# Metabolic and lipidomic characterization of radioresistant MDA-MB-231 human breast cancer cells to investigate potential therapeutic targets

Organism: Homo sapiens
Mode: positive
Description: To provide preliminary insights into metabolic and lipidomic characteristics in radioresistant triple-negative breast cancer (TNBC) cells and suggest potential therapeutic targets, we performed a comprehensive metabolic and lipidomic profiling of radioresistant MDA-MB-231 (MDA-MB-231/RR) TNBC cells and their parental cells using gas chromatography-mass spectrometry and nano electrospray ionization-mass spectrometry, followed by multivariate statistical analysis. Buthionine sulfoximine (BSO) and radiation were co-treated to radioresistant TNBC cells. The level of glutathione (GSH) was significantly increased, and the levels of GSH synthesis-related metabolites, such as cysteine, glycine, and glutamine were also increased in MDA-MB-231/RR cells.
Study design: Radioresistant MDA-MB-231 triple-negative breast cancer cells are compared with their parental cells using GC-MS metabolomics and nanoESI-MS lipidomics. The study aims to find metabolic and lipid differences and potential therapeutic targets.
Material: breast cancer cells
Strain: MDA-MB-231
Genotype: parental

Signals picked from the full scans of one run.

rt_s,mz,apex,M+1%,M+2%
72,817.6,2.6e4,-,-
72,1014.3,2.4e4,-,-
72,796.4,2.0e4,-,-
72,703.5,2.0e4,-,-
72,680.2,2.0e4,-,-
72,815.6,2.0e4,-,-
72,835.1,1.9e4,80,-
72,808.9,1.7e4,-,-
72,641.4,1.7e4,-,-
72,817.6,3.0e4,-,-
72,783.6,1.9e4,-,-
72,796.1,1.8e4,-,-
72,957.6,1.5e4,-,-
72,1070.4,1.5e4,-,-
72,668.1,1.5e4,-,-
72,686.9,1.4e4,-,-
72,598.2,2.7e4,-,-
72,789.5,2.4e4,-,-
72,895.9,2.2e4,-,-
72,747.1,1.8e4,-,-
72,680.1,1.6e4,-,-
72,617.0,1.5e4,-,-
72,1169.2,1.5e4,-,-
72,1029.0,1.5e4,-,-
72,805.1,2.9e4,-,-
72,594.3,2.9e4,-,-
72,812.2,1.8e4,75,-
72,1033.4,1.8e4,93,-
72,606.6,1.8e4,-,-
72,797.8,1.8e4,-,-
72,782.2,1.8e4,-,-
72,719.7,1.7e4,-,-
72,747.7,1.4e4,-,-
72,1037.4,1.9e4,85,-
72,1034.3,2.3e4,-,-
72,815.9,2.3e4,-,-
72,815.2,2.2e4,-,-
72,577.6,2.1e4,-,-
72,624.3,1.8e4,-,-
72,797.4,1.8e4,-,-
72,836.6,1.5e4,-,-
72,777.5,1.4e4,-,-
73,611.3,3.0e4,-,-
73,576.6,2.3e4,-,-
73,504.7,2.0e4,-,-
73,783.1,1.9e4,-,-
73,563.2,2.5e4,-,-
73,1036.5,2.3e4,-,-
73,826.2,1.8e4,-,-
73,590.5,1.6e4,-,-
73,827.7,1.5e4,-,-
73,769.4,1.5e4,-,-
73,532.3,2.8e4,-,-
73,608.0,2.7e4,-,-
73,832.8,2.5e4,-,-
73,809.7,2.1e4,-,-
73,592.3,2.0e4,-,-
73,795.6,2.0e4,-,-
73,831.2,1.9e4,-,-
73,1026.3,1.7e4,-,-
73,685.2,1.6e4,-,-
73,1041.4,1.6e4,-,-
73,581.4,1.8e4,-,-
73,744.6,1.7e4,-,-
73,615.8,1.5e4,-,-
73,610.0,2.8e4,-,-
73,799.6,2.1e4,-,-
73,596.2,1.8e4,-,-
73,790.6,1.8e4,-,-
73,626.9,2.3e4,-,-
73,792.4,1.9e4,-,-
73,896.6,1.7e4,-,-
73,821.5,2.7e4,-,-
73,794.5,1.6e4,-,-
73,522.8,1.5e4,-,-
73,705.6,1.8e4,-,-
73,607.0,1.7e4,-,-
74,609.7,2.3e4,-,-
74,835.5,1.8e4,-,-
74,895.1,1.7e4,-,-
74,680.2,1.6e4,-,-
74,707.7,1.6e4,-,-
74,639.9,1.5e4,-,-
74,820.5,2.9e4,-,-
74,815.0,2.6e4,-,-
74,815.0,2.6e4,-,-
74,1043.8,1.8e4,71,-
74,640.1,1.7e4,-,-
74,734.1,1.7e4,-,-
74,740.5,1.5e4,-,-
74,508.6,2.3e4,-,-
74,785.8,2.3e4,-,-
74,776.3,2.1e4,-,-
74,1071.8,2.0e4,-,-
74,504.6,1.8e4,-,-
74,758.1,1.7e4,-,-
74,606.6,1.6e4,-,-
74,809.4,1.5e4,-,-
74,793.4,1.4e4,-,-
74,612.9,2.5e4,-,-
